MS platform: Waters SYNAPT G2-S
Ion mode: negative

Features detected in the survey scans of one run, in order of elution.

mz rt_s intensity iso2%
242.997 203 1.2e3 -
301.145 203 1.2e3 -
505.172 203 8.7e2 -
231.124 203 7.8e2 -
346.987 203 7.5e2 -
483.057 203 7.1e2 -
229.018 203 4.1e2 -
383.012 203 4.1e2 -
435.155 204 5.6e3 -
326.032 204 3.9e3 -
381.014 204 3.9e3 -
614.261 204 2.2e3 -
306.007 204 1.9e3 -
331.140 204 1.6e3 -
330.157 204 8.5e2 -
131.050 204 7.4e2 -
270.061 204 6.8e2 -
350.998 204 6.2e2 -
132.049 204 6.0e2 -
214.966 204 4.5e2 -
119.050 204 4.4e2 -
491.083 204 4.2e2 -
497.140 204 4.2e2 -
499.160 204 3.7e2 -
626.146 204 3.3e2 -
505.137 205 5.2e3 -
604.245 205 3.6e3 -
502.019 205 2.4e3 -
459.093 205 2.3e3 -
626.228 205 1.4e3 -
301.166 205 1.3e3 -
483.155 205 1.2e3 -
435.130 205 1.2e3 -
497.134 205 9.5e2 -
271.155 205 9.0e2 -
388.180 205 8.4e2 -
478.081 205 5.0e2 -
334.094 205 4.7e2 -
453.177 205 4.5e2 -
449.204 205 4.3e2 -
